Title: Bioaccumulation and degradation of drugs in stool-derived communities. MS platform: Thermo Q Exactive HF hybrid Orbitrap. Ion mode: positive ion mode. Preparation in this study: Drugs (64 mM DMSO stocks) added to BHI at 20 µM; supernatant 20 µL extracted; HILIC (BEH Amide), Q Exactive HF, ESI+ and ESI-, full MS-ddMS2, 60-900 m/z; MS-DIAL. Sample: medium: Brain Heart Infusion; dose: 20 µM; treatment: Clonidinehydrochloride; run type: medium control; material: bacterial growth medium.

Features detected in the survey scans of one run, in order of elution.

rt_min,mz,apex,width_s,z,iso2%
2.80,456.2932,4.2e5,5,-,-
2.81,437.2506,3.5e6,5,1,-
2.81,333.1917,3.1e6,2,-,-
2.81,252.1709,2.3e6,3,-,-
2.81,325.0428,2.0e6,2,-,-
2.81,83.0608,1.5e6,2,-,-
2.81,274.1397,1.1e6,6,-,-
2.81,292.1499,1.1e6,3,-,-
2.81,227.1027,1.1e6,3,-,-
2.81,239.1390,9.8e5,3,-,-
2.81,61.0316,9.4e5,2,-,-
2.81,65.0485,7.8e5,3,-,-
2.81,261.1935,7.0e5,3,-,-
2.81,423.2348,6.9e5,4,-,-
2.81,63.2034,6.5e5,2,-,-
2.81,296.1602,6.4e5,1,-,-
2.81,442.2771,6.3e5,5,-,-
2.81,61.0326,6.1e5,2,-,-
2.81,245.1261,6.1e5,2,-,-
2.81,182.9852,6.0e5,19,-,-
2.81,267.1262,5.8e5,6,-,-
2.81,504.2294,5.5e5,5,-,-
2.81,65.0495,5.3e5,3,-,-
2.81,243.1702,4.7e5,2,-,-
2.81,390.7521,4.7e5,2,-,-
2.81,449.2239,4.3e5,4,-,-
2.82,631.3231,4.5e6,2,1,-
2.82,362.1556,3.0e6,3,-,-
2.82,319.1400,2.4e6,2,-,-
2.82,588.2983,2.3e6,3,-,-
2.82,398.2040,1.7e6,2,-,-
2.82,428.2865,1.7e6,3,1,-
2.82,199.0826,1.4e6,2,-,-
2.82,453.2457,1.3e6,3,-,-
2.82,390.1975,1.2e6,1,-,-
2.82,606.2617,1.0e6,2,-,-
2.82,299.1004,9.4e5,2,-,-
2.82,230.1498,9.0e5,2,-,-
2.82,660.3198,8.9e5,2,-,-
2.82,377.2031,8.4e5,2,-,-
2.82,486.2325,7.7e5,2,-,-
2.82,72.0499,6.8e5,5,-,-
2.82,98.0239,6.2e5,2,-,-
2.82,239.1502,6.1e5,2,-,-
2.82,125.0711,5.7e5,19,-,-
2.82,346.1609,5.6e5,3,-,-
2.82,72.0511,5.6e5,4,-,-
2.82,63.2591,4.2e5,1,-,-
2.82,385.1288,2.7e6,2,-,-
2.82,620.2769,1.7e6,2,1,-
2.82,302.1348,1.4e6,3,-,-
2.82,436.2403,1.4e6,2,-,-
2.82,248.1240,1.3e6,3,-,-
2.82,155.0427,1.1e6,2,-,-
2.82,387.1986,1.0e6,3,-,-
2.82,150.0760,9.2e5,2,-,-
2.82,359.1559,7.4e5,2,-,-
2.82,134.0578,7.1e5,2,-,-
2.82,337.1600,6.3e5,2,-,-
2.82,483.2562,6.1e5,3,-,-
2.82,70.0292,5.3e5,3,-,-
2.82,516.3138,3.8e5,7,-,-
2.83,359.2401,3.5e6,5,1,-
2.83,151.0793,2.6e6,2,-,-
2.83,201.0869,2.3e6,2,-,-
2.83,393.2244,1.2e6,2,-,-
2.83,149.0575,1.2e6,2,-,-
2.83,189.0869,1.0e6,2,-,-
2.83,531.2771,8.9e5,3,-,-
2.83,370.2084,8.7e5,8,-,-
2.83,131.0340,7.6e5,2,-,-
2.83,599.8561,6.6e5,2,-,-
2.83,509.2723,5.9e5,2,-,-
2.83,352.1979,5.2e5,2,-,-
2.83,159.0764,4.4e6,4,-,-
2.83,188.1757,4.1e6,2,-,-
2.83,282.1183,3.1e6,4,1,-
2.83,238.1549,3.0e6,2,1,-
2.83,389.2507,2.9e6,3,1,-
2.83,678.3207,2.3e6,2,1,-
2.83,283.6502,1.9e6,2,2,-
2.83,275.1249,1.7e6,3,-,-
2.83,343.1724,1.4e6,2,-,-
2.83,162.0760,1.3e6,4,-,-
2.83,373.2555,1.2e6,3,-,-
2.83,402.2712,1.2e6,3,-,-
2.83,359.1922,1.1e6,2,-,-
2.83,354.2135,8.2e5,2,-,-
2.83,371.2401,8.0e5,2,-,-
2.83,460.3128,7.7e5,6,-,-
2.83,264.1081,7.0e5,5,-,-
2.83,186.1236,6.6e5,2,-,-
2.83,391.1822,6.2e5,5,-,-
2.83,388.2189,5.5e5,3,-,-
2.83,114.0664,3.6e5,2,-,-
2.83,346.1718,3.2e5,2,-,-
2.84,203.1391,4.1e6,2,1,-
2.84,301.1506,3.2e6,2,1,-
2.84,566.2931,2.2e6,2,1,-
2.84,458.2240,2.2e6,3,-,-
2.84,415.1937,1.9e6,2,-,-
2.84,364.1534,1.7e6,2,-,-
2.84,379.2087,1.5e6,2,-,-
2.84,408.2342,1.5e6,2,-,-
2.84,212.1393,1.5e6,2,-,-
2.84,198.0526,1.3e6,2,-,-
2.84,218.1863,1.2e6,2,-,-
2.84,289.1506,1.1e6,4,-,-
2.84,365.2185,1.0e6,3,-,-
2.84,228.1706,6.9e5,3,-,-
2.84,232.1193,5.8e5,2,-,-
2.85,326.1823,4.4e6,2,1,-
2.85,454.3024,3.0e6,2,1,-
2.85,274.2123,2.5e6,2,-,-
2.85,204.0979,2.5e6,2,-,-
2.85,713.4195,2.3e6,3,1,-
2.85,723.3645,2.0e6,3,3,-
2.85,131.1292,1.9e6,2,-,-
2.85,447.2271,1.1e6,3,2,-
2.85,533.2670,7.0e5,2,2,-
2.85,488.3079,6.5e5,2,-,-
2.85,374.2034,6.2e5,4,-,-
2.85,458.2970,5.8e5,5,-,-
2.85,99.3034,5.4e5,2,-,-
2.85,529.2734,4.9e5,2,-,-
2.85,360.2241,4.6e5,3,-,-
2.85,644.3072,3.9e6,2,1,-
2.85,170.0924,3.7e6,2,-,-
2.85,315.1661,1.9e6,2,-,-
2.85,227.6548,1.5e6,3,2,-
2.85,403.2300,1.4e6,8,1,-
2.85,511.2503,1.4e6,2,-,-
2.85,211.1077,1.4e6,2,-,-
2.85,343.2341,1.4e6,4,-,-
2.85,417.1987,6.7e5,4,-,-
2.85,131.3327,6.5e5,3,-,-
2.85,757.3758,6.2e5,3,-,-
2.85,649.8640,5.8e5,2,-,-
2.85,131.3358,5.0e5,2,-,-
2.85,254.1500,4.7e5,3,-,-
2.85,173.0210,4.5e5,2,-,-
2.85,137.6099,4.4e5,2,-,-
2.85,332.1454,3.4e5,7,-,-
2.86,334.1609,4.2e6,2,1,-
2.86,290.1346,3.7e6,3,1,-
2.86,341.2182,3.0e6,3,1,-
2.86,387.1873,2.1e6,2,1,-
2.86,234.0973,1.8e6,6,-,-
2.86,213.1710,1.5e6,2,-,-
2.86,278.1348,1.4e6,3,-,-
2.86,450.2570,1.3e6,3,-,-
2.86,502.2989,1.2e6,3,-,-
2.86,519.2931,1.1e6,3,1,-
2.86,351.2027,1.1e6,2,-,-
2.86,679.6842,1.0e6,2,3,-
2.86,319.1500,9.5e5,2,-,-
2.86,428.2143,9.3e5,4,-,-
2.86,251.6531,6.4e5,2,-,-
2.86,157.1336,6.3e5,2,-,-
2.86,485.2351,6.1e5,3,-,-
2.86,434.2242,5.9e5,3,-,-
2.86,507.2692,5.8e5,2,-,-
2.86,164.1288,5.4e5,2,-,-
2.86,432.2818,5.1e5,4,-,-
2.86,369.7293,5.0e5,2,-,-
2.86,488.2832,4.7e5,4,-,-
2.86,529.3346,4.4e5,2,-,-
2.86,405.7816,4.2e5,2,-,-
2.86,355.7138,4.1e5,2,-,-
2.86,476.2349,4.1e5,7,-,-
2.86,506.2459,3.7e5,2,-,-
2.86,486.2920,3.7e5,4,-,-
2.86,514.2981,3.3e5,3,-,-
2.87,252.1078,3.8e6,4,1,-
2.87,442.7477,2.1e6,2,2,-
2.87,463.2035,2.0e6,3,1,36
2.87,348.0706,1.6e6,2,-,-
2.87,443.2180,1.5e6,2,2,-
2.87,559.2720,1.2e6,2,-,-
2.87,365.1054,1.2e6,2,-,-
2.87,409.2200,8.7e5,4,-,-
2.87,358.1720,8.6e5,3,-,-
2.87,288.2278,7.8e5,2,-,-
2.87,287.1172,7.7e5,2,-,-
2.87,214.6344,7.2e5,2,-,-
2.87,268.1655,5.7e5,4,-,-
2.87,596.3766,5.6e5,3,-,-
2.87,423.2226,4.7e5,3,-,-
2.87,303.1742,4.7e5,2,-,-
2.87,103.1233,4.4e5,2,-,-
2.87,416.2140,2.7e6,2,-,-
2.87,600.2987,2.3e6,2,-,-
2.87,428.2617,2.2e6,2,1,-
2.87,418.2660,1.5e6,3,1,-
2.87,724.3151,1.3e6,2,1,-
2.87,381.2134,1.1e6,3,-,-
2.87,198.0873,1.1e6,3,-,-
2.87,267.1012,1.1e6,2,-,-
2.87,403.1825,9.4e5,3,-,-
2.87,174.1601,8.1e5,3,-,-
2.87,318.1297,7.8e5,5,-,-
2.87,318.2026,7.2e5,3,-,-
2.87,352.7267,7.2e5,2,-,-
2.87,300.1666,7.2e5,2,-,-
2.87,325.1130,5.0e5,2,-,-
2.87,241.1294,4.8e5,2,-,-
2.87,373.1831,3.8e5,4,-,-
2.87,223.0745,3.7e5,3,-,-
2.87,402.1982,3.6e5,4,-,-
2.87,297.1921,3.2e5,2,-,-
2.88,414.2712,3.6e6,2,1,-
2.88,405.1980,3.5e6,3,1,-
2.88,661.3311,3.5e6,2,3,-
2.88,375.2235,3.2e6,3,1,-
2.88,375.2353,3.0e6,3,1,-
2.88,373.2446,2.9e6,3,-,-
2.88,443.7426,2.9e6,3,2,-
2.88,294.1673,2.3e6,2,-,-
2.88,187.1259,1.9e6,3,-,-
2.88,617.6505,1.6e6,2,3,-
2.88,400.2554,1.5e6,2,-,-
2.88,398.2036,1.5e6,2,-,-
2.88,384.1878,1.2e6,3,-,-
2.88,435.2085,1.2e6,2,-,-
2.88,444.2813,1.1e6,4,-,-
2.88,626.3868,7.5e5,2,-,-
2.88,422.7354,6.6e5,2,-,-
2.88,414.2108,5.5e5,2,-,-
2.88,272.1969,5.4e5,4,-,-
2.88,421.1927,5.4e5,3,-,-
2.88,349.1902,5.2e5,2,-,-
2.88,313.6972,5.1e5,2,-,-
2.88,224.6231,4.6e5,2,-,-
2.88,250.1656,4.5e5,2,-,-
2.88,436.7712,3.9e5,2,-,-
2.88,515.3187,3.8e5,2,-,-
2.88,278.6764,3.8e5,2,-,-
2.88,499.2986,3.6e5,4,-,-
2.89,369.2497,4.0e6,2,1,-
2.89,549.3033,3.8e6,2,1,-
2.89,179.1284,3.7e6,2,2,-
2.89,357.2497,3.7e6,2,1,-
2.89,185.1285,3.4e6,2,-,-
2.89,402.2461,2.2e6,3,1,-
2.89,416.2617,1.6e6,4,-,-
2.89,388.2555,1.5e6,6,-,-
2.89,111.5591,1.2e6,2,-,-
2.89,419.1769,1.2e6,2,-,-
2.89,425.7247,1.1e6,2,2,-
2.89,589.2830,1.1e6,2,-,-
2.89,147.5873,9.4e5,2,-,-
2.89,111.5615,9.2e5,2,-,-
2.89,521.2763,8.4e5,2,-,-
2.89,247.1783,6.2e5,2,-,-
2.89,61.5447,5.6e5,2,-,-
2.89,68.5460,5.3e5,2,-,-
2.89,325.0431,5.2e5,2,-,-
2.89,460.2750,5.1e5,4,-,-
2.89,257.1609,4.8e5,3,-,-
2.89,473.3087,4.2e5,3,-,-
2.89,61.5456,4.1e5,2,-,-
2.89,68.5472,4.0e5,2,-,-
2.89,679.3524,3.9e6,2,1,-
2.89,331.2089,3.8e6,2,1,-
2.89,360.6874,2.5e6,3,2,-
2.89,422.2503,2.3e6,3,1,-
2.89,348.1404,1.9e6,3,-,-
2.89,345.1770,1.9e6,2,1,-
2.89,374.2396,1.7e6,7,-,-
2.89,275.1551,1.6e6,2,2,-
2.89,312.1668,1.6e6,2,-,-
2.89,546.2400,1.2e6,4,1,-
2.89,462.2197,1.0e6,4,-,-
2.89,413.7627,9.6e5,2,-,-
2.89,225.1235,9.5e5,2,-,-
2.89,412.2185,8.7e5,2,-,-
2.89,386.2036,7.3e5,2,-,-
2.89,489.2305,7.1e5,4,-,-
2.89,547.2912,6.7e5,2,-,-
2.89,372.1877,6.5e5,5,-,-
2.89,764.3642,6.3e5,2,-,-
2.89,548.2929,5.9e5,2,-,-
2.89,522.2666,5.6e5,4,-,-
2.89,275.1351,4.8e5,4,-,-
2.89,363.2008,4.6e5,2,-,-
2.89,224.1394,4.3e5,3,-,-
2.89,700.3251,4.3e5,3,-,-
2.89,725.3596,3.7e5,2,-,-
2.89,469.2408,3.4e5,3,-,-
2.90,205.0820,4.1e6,4,1,-
2.90,338.1823,3.7e6,2,1,-
2.90,189.1346,2.8e6,2,-,-
2.90,382.6861,2.6e6,2,2,-
2.90,180.0866,2.3e6,2,-,-
2.90,631.2758,1.3e6,2,1,-
2.90,490.2147,1.2e6,3,-,-
2.90,188.1394,9.2e5,2,-,-
2.90,455.2249,8.6e5,3,1,-
2.90,504.2488,8.3e5,2,-,-
2.90,545.2553,7.9e5,2,-,-
2.90,802.4460,7.4e5,2,1,-
2.90,489.2765,7.1e5,2,2,-
2.90,406.1822,6.8e5,3,-,-
2.90,306.1296,6.8e5,4,-,-
2.90,187.0713,6.3e5,3,-,-
2.90,370.1723,5.8e5,2,-,-
2.90,474.2674,5.8e5,6,-,-
2.90,323.1449,5.5e5,4,-,-
2.90,365.1822,4.1e5,2,-,-
2.90,449.1878,3.7e5,4,-,-
2.91,328.1061,3.4e6,2,-,-
2.91,163.0714,3.3e6,2,-,-
2.91,373.1717,3.1e6,2,1,-
2.91,259.1401,3.0e6,4,1,-
2.91,646.6616,2.9e6,2,3,-
2.91,74.0241,2.7e6,2,-,-
2.91,201.0870,1.8e6,2,-,-
2.91,405.7110,1.0e6,3,2,-
2.91,485.7718,8.0e5,2,-,-
2.91,368.6975,7.2e5,2,-,-
2.91,339.1402,6.2e5,2,-,-
2.91,304.6515,5.7e5,2,-,-
2.91,523.2247,5.6e5,2,-,-
2.91,350.1556,5.5e5,2,-,-
2.91,265.1947,4.6e5,4,-,-
2.91,544.7720,4.5e5,2,-,-
2.91,621.8185,4.3e5,2,-,-
2.91,401.1780,4.2e5,4,-,-
2.91,263.6345,4.0e5,3,-,-
2.91,383.1663,3.9e5,2,-,-
2.91,283.1035,3.5e5,2,-,-
2.91,718.3392,3.2e5,2,-,-
2.91,157.1084,4.5e6,2,2,-
2.91,310.1761,3.7e6,2,1,-
2.91,178.0710,3.6e6,2,-,-
2.91,282.1183,3.4e6,2,-,-
2.91,324.0592,3.3e6,2,-,-
2.91,204.0979,2.3e6,2,-,-
2.91,250.0921,2.0e6,2,-,-
2.91,133.5843,2.0e6,2,-,-
2.91,192.0867,1.9e6,2,-,-
2.91,220.0815,1.9e6,2,-,-
2.91,408.2093,1.3e6,2,-,-
2.91,112.0508,1.1e6,2,-,-
2.91,561.2512,1.0e6,4,-,-
2.91,208.0815,1.0e6,2,-,-
2.91,555.2046,7.6e5,2,-,-
2.91,283.1525,7.1e5,2,-,-
2.91,389.2154,6.9e5,2,-,-
2.91,222.0972,6.8e5,2,-,-
2.91,411.1613,6.5e5,2,-,-
2.91,279.1187,6.2e5,2,-,-
2.91,388.1827,5.7e5,3,-,-
2.91,317.1455,5.3e5,2,-,-
2.91,546.2883,5.2e5,3,-,-
2.91,396.1614,4.4e5,2,-,-
2.91,306.6895,4.3e5,2,-,-
2.91,886.4144,4.1e5,2,-,-
2.91,132.0656,4.1e5,3,-,-
2.91,171.1127,4.0e5,2,-,-
2.91,667.3303,3.7e5,3,-,-
2.91,581.8148,3.6e5,2,-,-
2.91,279.1979,3.3e5,3,-,-
2.92,295.1137,3.9e6,2,-,-
2.92,305.1454,3.2e6,2,-,-
2.92,274.1033,1.7e6,2,-,-
2.92,238.0921,1.4e6,2,-,-
2.92,231.0976,1.3e6,4,-,-
2.92,259.0926,1.3e6,2,-,-
2.92,309.1293,9.7e5,2,-,-
2.92,292.1028,8.8e5,2,-,-
2.92,253.0854,8.1e5,2,-,-
2.92,264.1190,6.5e5,2,-,-
2.92,378.1505,6.0e5,2,-,-
2.92,556.2984,5.8e5,2,2,-
2.92,324.1842,5.8e5,2,-,-
2.92,392.1661,4.0e5,2,-,-
2.93,253.1296,3.8e6,3,1,-
2.93,143.1054,3.4e6,2,-,-
2.93,136.5896,2.8e6,2,-,-
2.93,285.2034,2.3e6,2,-,-
2.93,262.1034,2.1e6,2,-,-
2.93,161.1285,1.9e6,3,-,-
2.93,646.3230,1.5e6,2,-,-
2.93,313.1747,1.2e6,2,-,-
2.93,344.2000,8.2e5,2,-,-
2.93,249.1452,7.7e5,2,-,-
2.93,435.1722,6.6e5,2,-,-
2.93,381.7108,6.4e5,2,2,-
2.93,590.2981,5.8e5,2,2,-
2.93,389.1665,5.6e5,3,-,-
2.93,143.6077,5.2e5,3,-,-
2.93,277.6560,5.1e5,2,-,-
2.93,353.1555,5.0e5,2,-,-
2.93,476.1990,3.9e6,2,-,-
2.93,303.2027,3.5e6,3,1,-
2.93,364.0654,3.4e6,2,-,-
2.93,589.3101,1.4e6,2,2,-
2.93,361.2197,1.3e6,2,-,-
2.93,361.2079,1.2e6,2,-,-
